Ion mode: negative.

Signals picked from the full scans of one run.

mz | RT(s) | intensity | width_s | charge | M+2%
528.457 | 1032 | 1.5e1 | 6 | - | -
202.862 | 1032 | 1.2e1 | 5 | - | -
145.928 | 1032 | 1.0e1 | 7 | - | -
160.913 | 1032 | 7.1e0 | 3 | - | -
180.842 | 1032 | 7.1e0 | 6 | - | -
113.988 | 1032 | 5.1e0 | 13 | - | -
218.829 | 1033 | 3.6e1 | 4 | - | -
236.821 | 1033 | 2.9e1 | 8 | - | -
150.896 | 1033 | 1.7e1 | 5 | - | -
1001.275 | 1033 | 1.6e1 | 5 | - | -
132.877 | 1033 | 1.6e1 | 4 | - | -
120.897 | 1033 | 1.5e1 | 10 | - | -
220.825 | 1034 | 2.1e1 | 6 | - | -
118.899 | 1034 | 2.0e1 | 8 | - | -
572.420 | 1035 | 2.2e1 | 4 | - | -
717.579 | 1035 | 1.8e1 | 6 | - | -
667.507 | 1035 | 1.6e1 | 4 | - | -
293.177 | 1035 | 1.4e1 | 5 | - | -
421.238 | 1035 | 9.1e0 | 5 | - | -
714.172 | 1035 | 1.5e1 | 6 | - | -
751.602 | 1035 | 1.0e1 | 5 | - | -
139.946 | 1036 | 6.1e0 | 5 | - | -
700.501 | 1036 | 2.1e1 | 9 | - | -
466.333 | 1037 | 3.4e1 | 4 | - | -
915.666 | 1037 | 2.0e1 | 6 | - | -
901.668 | 1037 | 1.5e1 | 5 | - | -
150.892 | 1037 | 1.5e1 | 5 | - | -
102.934 | 1037 | 1.7e1 | 6 | - | -
114.938 | 1037 | 1.6e1 | 5 | - | -
738.600 | 1037 | 9.1e0 | 3 | - | -
137.891 | 1038 | 1.6e1 | 6 | - | -
1120.830 | 1038 | 9.1e0 | 4 | - | -
395.259 | 1038 | 7.2e0 | 5 | - | -
201.859 | 1038 | 3.4e1 | 6 | - | -
807.630 | 1038 | 1.6e1 | 5 | - | -
718.964 | 1038 | 7.1e0 | 4 | - | -
710.567 | 1039 | 1.1e1 | 3 | - | -
711.556 | 1039 | 8.1e0 | 4 | - | -
764.576 | 1039 | 3.2e1 | 7 | - | -
700.504 | 1039 | 2.7e1 | 4 | - | -
118.902 | 1039 | 2.5e1 | 3 | - | -
1002.245 | 1039 | 1.0e1 | 10 | - | -
132.868 | 1040 | 1.6e1 | 5 | - | -
202.851 | 1040 | 9.1e0 | 4 | - | -
132.901 | 1040 | 1.7e1 | 2 | - | -
466.342 | 1041 | 3.1e1 | 4 | - | -
113.992 | 1041 | 5.1e0 | 5 | - | -
495.346 | 1041 | 3.0e1 | 4 | - | -
572.438 | 1042 | 1.8e1 | 7 | - | -
218.823 | 1042 | 2.9e1 | 4 | - | -
452.352 | 1042 | 2.6e1 | 3 | - | -
202.861 | 1042 | 1.3e1 | 5 | - | -
184.864 | 1043 | 2.0e1 | 7 | - | -
723.560 | 1043 | 1.8e1 | 5 | - | -
185.866 | 1043 | 8.1e0 | 4 | - | -
713.182 | 1043 | 3.1e1 | 18 | - | -
653.503 | 1043 | 1.1e1 | 4 | - | -
1133.876 | 1043 | 9.1e0 | 6 | - | -
325.185 | 1044 | 2.2e1 | 9 | - | -
486.298 | 1044 | 1.3e1 | 4 | - | -
789.195 | 1044 | 1.1e1 | 6 | - | -
715.161 | 1044 | 1.1e1 | 7 | - | -
473.260 | 1045 | 1.5e1 | 4 | - | -
132.864 | 1045 | 1.2e1 | 2 | - | -
646.534 | 1045 | 1.1e1 | 4 | - | -
160.844 | 1045 | 7.3e0 | 4 | - | -
641.495 | 1046 | 2.0e1 | 4 | - | -
807.622 | 1046 | 1.5e1 | 4 | - | -
114.932 | 1046 | 1.4e1 | 3 | - | -
102.936 | 1046 | 1.2e1 | 5 | - | -
527.431 | 1046 | 8.1e0 | 4 | - | -
699.493 | 1046 | 3.4e1 | 9 | - | -
137.894 | 1047 | 1.9e1 | 6 | - | -
178.839 | 1047 | 1.1e1 | 9 | - | -
756.523 | 1048 | 7.1e0 | 5 | - | -
760.621 | 1049 | 1.0e1 | 6 | - | -
747.459 | 1049 | 3.6e1 | 3 | - | -
806.619 | 1049 | 2.9e1 | 2 | - | -
293.187 | 1049 | 1.9e1 | 4 | - | -
696.543 | 1050 | 1.7e1 | 5 | - | -
668.526 | 1050 | 2.5e1 | 3 | - | -
235.819 | 1050 | 1.3e1 | 4 | - | -
195.806 | 1050 | 8.1e0 | 4 | - | -
881.410 | 1050 | 6.1e0 | 4 | - | -
888.677 | 1051 | 1.2e1 | 6 | - | -
714.507 | 1051 | 1.9e1 | 4 | - | -
667.520 | 1052 | 3.6e1 | 5 | - | -
885.663 | 1052 | 2.8e1 | 3 | - | -
132.907 | 1052 | 2.8e1 | 5 | - | -
102.931 | 1052 | 1.4e1 | 7 | - | -
118.902 | 1052 | 3.6e1 | 6 | - | -
1030.614 | 1052 | 1.1e1 | 3 | - | -
120.901 | 1052 | 8.0e0 | 5 | - | -
696.558 | 1053 | 2.1e1 | 6 | - | -
184.862 | 1053 | 2.0e1 | 4 | - | -
325.185 | 1053 | 1.7e1 | 3 | - | -
137.892 | 1053 | 1.5e1 | 6 | - | -
737.602 | 1053 | 1.4e1 | 4 | - | -
638.147 | 1053 | 6.1e0 | 4 | - | -
920.670 | 1053 | 5.1e0 | 3 | - | -
925.229 | 1055 | 3.4e1 | 5 | - | -
263.165 | 1055 | 2.5e1 | 12 | - | -
765.588 | 1055 | 2.5e1 | 4 | - | -
168.989 | 1055 | 9.1e0 | 4 | - | -
755.616 | 1055 | 7.8e0 | 3 | - | -
225.799 | 1056 | 3.3e1 | 7 | - | -
368.981 | 1056 | 1.4e1 | 5 | - | -
685.520 | 1056 | 3.0e1 | 6 | - | -
205.871 | 1056 | 2.9e1 | 4 | - | -
130.934 | 1056 | 1.6e1 | 4 | - | -
339.200 | 1056 | 1.4e1 | 4 | - | -
127.899 | 1056 | 1.3e1 | 6 | - | -
132.925 | 1056 | 1.2e1 | 4 | - | -
713.512 | 1057 | 1.8e1 | 2 | - | -
903.674 | 1057 | 1.3e1 | 5 | - | -
805.214 | 1057 | 9.1e0 | 6 | - | -
136.864 | 1057 | 2.6e1 | 5 | - | -
485.285 | 1058 | 3.4e1 | 7 | - | -
645.527 | 1058 | 1.6e1 | 8 | - | -
901.680 | 1058 | 2.6e1 | 7 | - | -
368.977 | 1059 | 1.3e1 | 5 | - | -
637.158 | 1059 | 1.2e1 | 4 | - | -
765.600 | 1060 | 2.1e1 | 3 | - | -
486.285 | 1060 | 1.2e1 | 8 | - | -
701.516 | 1060 | 1.1e1 | 4 | - | -
125.928 | 1061 | 2.9e1 | 7 | - | -
150.892 | 1062 | 1.2e1 | 3 | - | -
764.587 | 1062 | 3.4e1 | 13 | - | -
720.468 | 1062 | 3.3e1 | 3 | - | -
467.317 | 1062 | 2.6e1 | 8 | - | -
118.900 | 1062 | 2.2e1 | 5 | - | -
132.926 | 1062 | 1.9e1 | 5 | - | -
118.933 | 1062 | 1.3e1 | 6 | - | -
168.988 | 1062 | 1.1e1 | 3 | - | -
925.231 | 1063 | 2.8e1 | 6 | - | -
223.799 | 1063 | 2.3e1 | 5 | - | -
102.935 | 1063 | 1.5e1 | 4 | - | -
735.177 | 1063 | 1.2e1 | 2 | - | -
349.230 | 1063 | 1.5e1 | 5 | - | -
486.303 | 1063 | 1.0e1 | 5 | - | -
198.829 | 1063 | 9.1e0 | 5 | - | -
102.958 | 1063 | 9.0e0 | 5 | - | -
918.668 | 1063 | 8.1e0 | 5 | - | -
926.251 | 1064 | 2.0e1 | 5 | - | -
368.964 | 1064 | 1.2e1 | 6 | - | -
225.805 | 1064 | 1.4e1 | 4 | - | -
481.338 | 1065 | 2.9e1 | 6 | - | -
293.178 | 1065 | 1.6e1 | 4 | - | -
710.571 | 1065 | 8.1e0 | 4 | - | -
695.561 | 1066 | 2.5e1 | 7 | - | -
168.989 | 1066 | 6.1e0 | 4 | - | -
713.200 | 1066 | 1.9e1 | 4 | - | -
122.894 | 1074 | 3.3e1 | 8 | - | -
205.837 | 1074 | 2.1e1 | 4 | - | -
242.805 | 1075 | 2.9e1 | 3 | - | -
117.930 | 1075 | 2.8e1 | 5 | - | -
186.876 | 1075 | 2.3e1 | 9 | - | -
178.865 | 1075 | 2.3e1 | 4 | - | -
123.899 | 1075 | 1.8e1 | 5 | - | -
644.622 | 1076 | 3.7e1 | 4 | - | -
408.765 | 1076 | 3.6e1 | 3 | - | -
521.680 | 1076 | 3.6e1 | 4 | - | -
135.902 | 1076 | 3.1e1 | 9 | - | -
299.822 | 1076 | 3.0e1 | 5 | - | -
615.711 | 1076 | 3.4e1 | 3 | - | -
324.770 | 1076 | 3.2e1 | 5 | - | -
130.884 | 1076 | 1.7e1 | 5 | - | -
515.683 | 1077 | 3.3e1 | 8 | - | -
138.876 | 1077 | 3.2e1 | 5 | - | -
632.607 | 1077 | 2.6e1 | 5 | - | -
517.669 | 1077 | 2.3e1 | 4 | - | -
369.756 | 1077 | 2.2e1 | 6 | - | -
378.784 | 1077 | 2.1e1 | 7 | - | -
807.525 | 1077 | 1.5e1 | 4 | - | -
425.784 | 1077 | 1.4e1 | 6 | - | -
459.754 | 1078 | 3.1e1 | 8 | - | -
398.750 | 1078 | 2.7e1 | 4 | - | -
362.785 | 1078 | 2.7e1 | 9 | - | -
699.636 | 1078 | 2.4e1 | 5 | - | -
659.649 | 1078 | 2.1e1 | 4 | - | -
132.870 | 1078 | 1.5e1 | 7 | - | -
582.714 | 1078 | 3.3e1 | 7 | - | -
743.583 | 1078 | 2.8e1 | 3 | - | -
527.695 | 1079 | 3.7e1 | 4 | - | -
134.873 | 1079 | 3.6e1 | 4 | - | -
804.555 | 1079 | 2.4e1 | 5 | - | -
646.654 | 1079 | 2.2e1 | 3 | - | -
517.691 | 1079 | 1.7e1 | 5 | - | -
794.508 | 1079 | 1.5e1 | 3 | - | -
245.805 | 1079 | 1.5e1 | 4 | - | -
731.584 | 1079 | 1.0e1 | 6 | - | -
759.579 | 1079 | 3.6e1 | 7 | - | -
578.709 | 1079 | 1.9e1 | 5 | - | -
136.867 | 1079 | 1.4e1 | 7 | - | -
703.631 | 1080 | 2.9e1 | 5 | - | -
416.780 | 1080 | 2.7e1 | 8 | - | -
130.888 | 1080 | 2.4e1 | 4 | - | -
376.798 | 1080 | 2.3e1 | 5 | - | -
529.712 | 1080 | 2.3e1 | 4 | - | -
691.588 | 1080 | 1.8e1 | 6 | - | -
191.930 | 1080 | 1.3e1 | 6 | - | -
142.944 | 1080 | 1.1e1 | 5 | - | -
656.663 | 1080 | 2.9e1 | 5 | - | -
190.873 | 1080 | 2.5e1 | 6 | - | -
421.789 | 1080 | 2.4e1 | 9 | - | -
607.667 | 1080 | 2.2e1 | 3 | - | -
117.933 | 1080 | 1.9e1 | 7 | - | -
712.586 | 1080 | 1.8e1 | 4 | - | -
354.771 | 1080 | 1.2e1 | 4 | - | -
566.710 | 1081 | 3.3e1 | 5 | - | -
710.586 | 1081 | 2.3e1 | 5 | - | -
172.875 | 1081 | 2.9e1 | 5 | - | -
219.870 | 1081 | 2.5e1 | 5 | - | -
730.587 | 1081 | 2.4e1 | 4 | - | -
845.513 | 1081 | 1.1e1 | 5 | - | -
496.725 | 1082 | 3.6e1 | 6 | - | -
683.638 | 1082 | 3.3e1 | 6 | - | -
482.785 | 1082 | 2.3e1 | 6 | - | -
775.558 | 1082 | 1.9e1 | 4 | - | -
691.624 | 1082 | 1.9e1 | 2 | - | -
755.565 | 1082 | 2.2e1 | 10 | - | -
188.932 | 1082 | 1.3e1 | 4 | - | -
712.648 | 1082 | 1.2e1 | 5 | - | -
568.721 | 1083 | 3.2e1 | 3 | - | -
571.707 | 1083 | 1.8e1 | 6 | - | -
455.774 | 1083 | 1.8e1 | 6 | - | -
300.877 | 1083 | 7.1e0 | 5 | - | -
574.666 | 1083 | 1.5e1 | 3 | - | -
786.552 | 1083 | 1.5e1 | 6 | - | -
103.921 | 1084 | 3.0e1 | 17 | - | -
611.698 | 1084 | 2.8e1 | 2 | - | -
290.798 | 1084 | 2.8e1 | 9 | - | -
335.798 | 1084 | 2.4e1 | 8 | - | -
669.634 | 1084 | 2.2e1 | 3 | - | -
742.576 | 1084 | 1.5e1 | 4 | - | -
685.605 | 1084 | 1.3e1 | 3 | - | -
105.932 | 1084 | 1.2e1 | 6 | - | -
190.872 | 1085 | 1.9e1 | 5 | - | -
758.586 | 1085 | 1.1e1 | 4 | - | -
650.658 | 1085 | 1.8e1 | 5 | - | -
260.867 | 1085 | 1.7e1 | 4 | - | -
599.707 | 1085 | 1.6e1 | 4 | - | -
117.937 | 1085 | 1.3e1 | 4 | - | -
130.885 | 1085 | 1.3e1 | 4 | - | -
101.944 | 1086 | 1.2e1 | 6 | - | -
375.788 | 1086 | 1.7e1 | 7 | - | -
324.753 | 1086 | 8.1e0 | 4 | - | -
364.803 | 1087 | 3.7e1 | 3 | - | -
759.569 | 1087 | 2.1e1 | 4 | - | -
571.711 | 1087 | 1.7e1 | 5 | - | -
788.584 | 1087 | 1.1e1 | 5 | - | -
376.790 | 1087 | 1.6e1 | 6 | - | -
699.629 | 1087 | 1.5e1 | 3 | - | -
252.832 | 1087 | 1.5e1 | 6 | - | -
136.910 | 1088 | 2.0e1 | 6 | - | -
146.888 | 1088 | 1.1e1 | 5 | - | -
756.569 | 1088 | 7.1e0 | 6 | - | -
496.723 | 1089 | 2.0e1 | 4 | - | -
477.723 | 1089 | 9.1e0 | 4 | - | -
616.657 | 1089 | 9.1e0 | 4 | - | -
100.958 | 1089 | 8.1e0 | 6 | - | -
100.952 | 1089 | 1.3e1 | 6 | - | -
171.881 | 1089 | 1.0e1 | 9 | - | -
180.904 | 1090 | 1.5e1 | 8 | - | -
422.792 | 1090 | 1.4e1 | 5 | - | -
117.934 | 1090 | 1.2e1 | 3 | - | -
566.721 | 1090 | 1.1e1 | 5 | - | -
100.933 | 1090 | 1.1e1 | 7 | - | -
269.827 | 1090 | 1.0e1 | 4 | - | -
378.785 | 1090 | 8.7e0 | 4 | - | -
424.786 | 1091 | 3.3e1 | 7 | - | -
334.789 | 1091 | 3.3e1 | 10 | - | -
638.664 | 1091 | 1.3e1 | 4 | - | -
264.868 | 1091 | 1.3e1 | 6 | - | -
494.755 | 1091 | 8.1e0 | 5 | - | -
609.637 | 1092 | 1.4e1 | 5 | - | -
576.684 | 1092 | 1.2e1 | 7 | - | -
467.783 | 1092 | 1.2e1 | 3 | - | -
775.575 | 1092 | 7.1e0 | 4 | - | -
261.861 | 1092 | 1.4e1 | 5 | - | -
450.760 | 1092 | 6.1e0 | 4 | - | -
613.691 | 1093 | 1.4e1 | 3 | - | -
526.712 | 1093 | 9.1e0 | 3 | - | -
135.898 | 1093 | 6.1e0 | 4 | - | -
231.884 | 1093 | 5.1e0 | 3 | - | -
116.932 | 1093 | 1.4e1 | 4 | - | -
129.883 | 1093 | 1.3e1 | 9 | - | -
620.659 | 1093 | 9.1e0 | 4 | - | -
397.755 | 1093 | 5.1e0 | 3 | - | -
162.894 | 1094 | 1.1e1 | 8 | - | -
101.939 | 1094 | 8.1e0 | 6 | - | -
483.815 | 1094 | 4.1e0 | 5 | - | -
104.928 | 1094 | 5.1e0 | 6 | - | -
451.711 | 1095 | 8.1e0 | 4 | - | -
136.867 | 1095 | 8.1e0 | 4 | - | -
221.829 | 1095 | 5.1e0 | 5 | - | -
103.921 | 1095 | 2.2e1 | 3 | - | -
294.825 | 1095 | 9.1e0 | 5 | - | -
152.898 | 1096 | 2.5e1 | 8 | - | -
159.894 | 1096 | 9.1e0 | 7 | - | -
178.979 | 1096 | 6.1e0 | 5 | - | -
669.619 | 1096 | 5.5e0 | 4 | - | -
514.716 | 1096 | 3.0e0 | 4 | - | -
615.700 | 1096 | 1.7e1 | 5 | - | -
687.628 | 1096 | 1.1e1 | 5 | - | -
144.894 | 1096 | 4.1e0 | 5 | - | -
134.860 | 1096 | 3.1e0 | 3 | - | -
183.014 | 1097 | 1.1e1 | 5 | - | -
145.878 | 1097 | 7.1e0 | 2 | - | -
429.780 | 1097 | 5.1e0 | 4 | - | -
364.804 | 1098 | 1.2e1 | 7 | - | -
728.604 | 1099 | 7.1e0 | 5 | - | -
262.857 | 1099 | 3.7e1 | 6 | - | -
323.911 | 1099 | 4.1e0 | 5 | - | -
118.993 | 1100 | 6.1e0 | 6 | - | -
377.780 | 1100 | 5.1e0 | 7 | - | -
145.930 | 1101 | 1.9e1 | 3 | - | -
151.919 | 1101 | 7.1e0 | 4 | - | -
134.988 | 1101 | 6.1e0 | 4 | - | -
128.931 | 1101 | 6.1e0 | 10 | - | -
174.881 | 1101 | 2.5e1 | 11 | - | -
264.861 | 1101 | 6.1e0 | 5 | - | -
104.932 | 1101 | 3.0e0 | 5 | - | -
103.922 | 1103 | 2.2e1 | 4 | - | -
145.876 | 1103 | 6.1e0 | 4 | - | -
142.945 | 1103 | 6.8e0 | 5 | - | -
571.692 | 1103 | 6.1e0 | 5 | - | -
162.986 | 1104 | 1.0e1 | 10 | - | -
136.912 | 1104 | 8.1e0 | 7 | - | -
290.803 | 1104 | 7.1e0 | 6 | - | -
263.866 | 1104 | 3.8e1 | 15 | - | -
262.860 | 1104 | 3.0e1 | 12 | - | -
512.741 | 1104 | 6.1e0 | 2 | - | -
391.789 | 1104 | 6.1e0 | 6 | - | -
118.945 | 1104 | 5.1e0 | 3 | - | -
506.734 | 1104 | 4.1e0 | 6 | - | -
183.014 | 1105 | 1.3e1 | 8 | - | -
219.882 | 1105 | 8.1e0 | 5 | - | -
229.024 | 1105 | 3.0e0 | 5 | - | -
103.918 | 1105 | 1.5e1 | 5 | - | -
207.926 | 1106 | 3.0e0 | 2 | - | -
307.855 | 1106 | 3.0e1 | 3 | - | -
134.991 | 1106 | 1.2e1 | 8 | - | -
162.982 | 1106 | 8.1e0 | 10 | - | -
150.918 | 1107 | 8.1e0 | 7 | - | -
100.933 | 1107 | 6.6e0 | 3 | - | -
101.951 | 1107 | 3.0e0 | 5 | - | -
624.577 | 1107 | 2.0e0 | 3 | - | -
228.795 | 1107 | 2.0e0 | 5 | - | -
162.894 | 1107 | 1.7e1 | 5 | - | -
570.707 | 1107 | 1.4e1 | 5 | - | -
379.783 | 1107 | 1.2e1 | 4 | - | -
104.932 | 1107 | 3.0e0 | 4 | - | -
178.975 | 1108 | 1.3e1 | 4 | - | -
420.791 | 1108 | 1.0e1 | 6 | - | -
129.933 | 1108 | 4.1e0 | 3 | - | -
156.899 | 1108 | 1.0e1 | 5 | - | -
130.892 | 1108 | 7.1e0 | 5 | - | -
105.936 | 1108 | 6.1e0 | 3 | - | -
118.945 | 1108 | 6.1e0 | 2 | - | -
299.823 | 1108 | 4.1e0 | 3 | - | -
118.989 | 1109 | 6.1e0 | 3 | - | -
539.698 | 1109 | 4.1e0 | 4 | - | -
333.802 | 1109 | 3.0e0 | 4 | - | -
114.943 | 1109 | 3.0e0 | 4 | - | -
847.489 | 1109 | 2.0e0 | 3 | - | -
146.887 | 1110 | 7.1e0 | 4 | - | -
115.920 | 1110 | 6.1e0 | 6 | - | -
103.922 | 1111 | 1.4e1 | 7 | - | -
101.935 | 1111 | 8.1e0 | 5 | - | -
568.716 | 1111 | 7.1e0 | 6 | - | -
172.877 | 1111 | 6.1e0 | 3 | - | -
158.989 | 1111 | 2.0e0 | 7 | - | -
307.856 | 1112 | 2.7e1 | 5 | - | -
424.794 | 1112 | 1.1e1 | 6 | - | -
164.896 | 1112 | 8.1e0 | 5 | - | -
228.790 | 1112 | 2.0e0 | 3 | - | -
188.931 | 1112 | 6.8e0 | 3 | - | -
145.876 | 1112 | 6.1e0 | 3 | - | -
689.642 | 1112 | 3.0e0 | 4 | - | -
142.953 | 1112 | 3.0e0 | 3 | - | -
174.872 | 1113 | 1.1e1 | 6 | - | -
726.562 | 1113 | 4.1e0 | 4 | - | -
182.953 | 1113 | 2.0e0 | 3 | - | -
218.867 | 1113 | 2.2e1 | 9 | - | -
178.978 | 1113 | 1.3e1 | 5 | - | -
453.770 | 1113 | 1.0e1 | 7 | - | -
176.849 | 1113 | 5.1e0 | 5 | - | -
543.730 | 1113 | 4.1e0 | 3 | - | -
562.653 | 1113 | 2.0e0 | 3 | - | -
570.722 | 1114 | 9.1e0 | 7 | - | -
105.934 | 1114 | 7.1e0 | 9 | - | -
626.659 | 1114 | 4.1e0 | 5 | - | -
534.700 | 1114 | 4.1e0 | 2 | - | -
106.997 | 1114 | 4.1e0 | 5 | - | -
253.827 | 1114 | 3.0e0 | 5 | - | -
221.879 | 1114 | 3.0e0 | 4 | - | -
162.894 | 1115 | 1.8e1 | 4 | - | -
651.606 | 1115 | 2.0e0 | 6 | - | -
101.938 | 1115 | 5.1e0 | 7 | - | -
